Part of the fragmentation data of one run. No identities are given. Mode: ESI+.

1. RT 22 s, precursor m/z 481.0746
180.9745:7 198.9870:34 203.0406:6 216.9956:8 228.9878:9 240.9878:11 258.9967:14 282.9975:10 301.0078:100 319.0189:47

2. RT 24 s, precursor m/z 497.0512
158.9966:6 170.9968:8 189.0071:7 196.9518:9 214.9624:19 244.9630:15 256.9652:9 274.9756:11 316.9862:100 334.9961:98

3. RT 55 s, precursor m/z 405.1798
199.0639:59 217.0746:91 227.0589:25 235.0848:11 245.0696:100 263.0804:15 323.1527:5 341.1628:10 359.1725:5 383.7387:4

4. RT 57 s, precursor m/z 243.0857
123.0442:23 137.0597:22 140.0467:100 155.0702:89 165.0546:27 180.0420:23 181.0495:100 193.0493:27 207.0655:35 243.0844:57

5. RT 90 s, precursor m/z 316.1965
87.0441:100 131.0702:4 175.0964:12 182.0426:9 216.1229:11 229.0682:7 236.9328:4 263.1489:6 270.1851:4 284.0994:5

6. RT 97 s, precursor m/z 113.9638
90.9477:100 91.0575:2 108.9582:24 113.9637:37

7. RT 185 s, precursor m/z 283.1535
93.0698:14 97.0649:13 99.0441:100 123.0803:12 125.0596:15 145.1009:11 163.1117:14 165.0909:19 183.1016:16 283.1523:61

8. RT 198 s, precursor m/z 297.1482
99.0804:34 107.0491:41 133.0648:84 175.1117:25 199.0753:44 211.0753:58 223.0755:39 237.0910:100 279.1378:80 297.1469:75

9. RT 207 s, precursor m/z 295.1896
93.0699:10 95.0855:14 107.0856:12 109.0649:11 121.1011:10 125.0596:12 153.0911:11 209.1175:11 277.1786:20 295.1883:100

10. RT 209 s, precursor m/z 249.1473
109.0648:12 131.0854:11 133.1012:13 157.1013:14 163.1117:13 175.1117:14 189.1273:14 191.1060:12 203.1066:26 249.1467:100

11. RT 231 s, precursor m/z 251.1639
93.0698:21 95.0855:29 99.0439:21 105.0699:23 107.0854:41 123.0804:20 175.1117:27 215.1431:23 233.1534:41 251.1627:100

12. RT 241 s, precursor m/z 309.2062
93.0698:19 99.0440:28 109.0647:18 123.0803:21 127.1115:19 163.1118:19 205.1222:41 223.1329:17 291.1949:39 309.2040:100

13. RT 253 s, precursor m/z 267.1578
107.0856:7 121.1012:7 125.0596:8 149.0960:7 189.1270:7 191.1065:11 207.1364:7 209.1171:43 249.1485:13 267.1567:100

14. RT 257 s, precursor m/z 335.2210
93.0699:6 99.0440:11 107.0853:8 109.0648:7 123.0807:8 125.0961:8 147.1166:9 189.1274:8 317.2099:12 335.2196:100

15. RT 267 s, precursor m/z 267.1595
85.0649:53 99.0441:94 109.0649:42 123.0805:38 191.1068:51 205.1226:57 209.1169:41 231.1379:100 249.1480:67 267.1570:58

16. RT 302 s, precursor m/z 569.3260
79.0544:9 95.0855:8 97.1015:13 107.0857:10 109.1014:9 125.0960:13 227.1280:9 381.2281:12 409.2192:14 569.3314:100

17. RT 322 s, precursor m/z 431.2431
105.0336:60 159.0442:22 175.0752:6 221.1332:12 249.1275:40 267.1381:100 277.1223:7 295.1331:32 313.1437:45 431.2386:7

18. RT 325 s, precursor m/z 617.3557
89.0598:86 93.0698:58 95.0852:63 97.1009:66 101.0597:50 107.0855:93 125.0960:100 189.1115:60 227.1278:66 599.3576:67

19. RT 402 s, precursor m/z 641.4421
95.0856:94 107.0856:81 109.1012:75 137.1326:71 155.1431:92 253.1952:76 435.3257:95 453.3368:67 623.4302:100 641.4457:73

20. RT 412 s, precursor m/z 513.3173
95.0856:13 99.0445:8 107.0856:10 109.1011:12 119.0854:6 133.1011:5 189.1256:7 213.1645:5 401.1974:8 513.3157:100

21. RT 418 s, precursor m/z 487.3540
107.0855:3 121.0647:4 121.1011:4 133.0858:3 263.0469:48 319.1096:58 375.1723:100 423.3220:3 431.2356:16 469.3296:9

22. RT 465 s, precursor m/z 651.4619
81.0702:51 95.0851:49 107.0855:71 109.1013:48 119.0854:50 121.1010:60 157.1017:44 417.3179:73 435.3283:59 633.4437:100

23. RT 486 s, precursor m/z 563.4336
181.0358:4 263.1620:100 301.2110:4 307.1893:11 563.4348:48

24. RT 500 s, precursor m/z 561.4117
248.0427:4 263.1623:69 305.1725:11 309.1966:5 321.2416:13 333.2821:4 366.7873:4 429.1791:4 507.5569:4 561.4135:100

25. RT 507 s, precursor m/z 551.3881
174.9118:3 239.1264:15 295.1507:7 298.3414:3 414.0594:3 551.3917:100

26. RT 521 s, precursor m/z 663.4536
147.1167:1 251.0471:2 327.0782:28 383.1411:52 439.2035:71 495.2661:100 551.3288:40 607.3909:24 663.4544:6

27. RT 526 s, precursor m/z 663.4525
251.0471:3 327.0784:28 375.9612:2 383.1410:46 439.2038:70 457.1969:2 495.2661:100 551.3295:39 607.3918:24 663.4601:6

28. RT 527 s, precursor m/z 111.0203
78.9993:2 88.0043:100 91.0541:1 93.0698:2 97.0096:69 102.9561:1 106.0148:4

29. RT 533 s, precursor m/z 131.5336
88.0044:100 97.0096:60 100.0141:2 106.0146:4 111.0201:4 115.9642:30 116.9722:6 121.9663:3

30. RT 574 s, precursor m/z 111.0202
83.0865:1 88.0043:100 93.0698:1 94.0039:1 97.0095:59 98.9612:2 106.0149:3

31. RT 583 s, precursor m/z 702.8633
90.9767:62 158.9642:71 213.1439:1 226.9516:100 294.9381:5 362.9271:13 395.2767:1 430.9128:5 662.4281:1 679.0476:1

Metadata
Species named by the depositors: Homo sapiens
MS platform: Q Exactive
Sample: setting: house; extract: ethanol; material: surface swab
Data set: Homechem LCMS data
Tags: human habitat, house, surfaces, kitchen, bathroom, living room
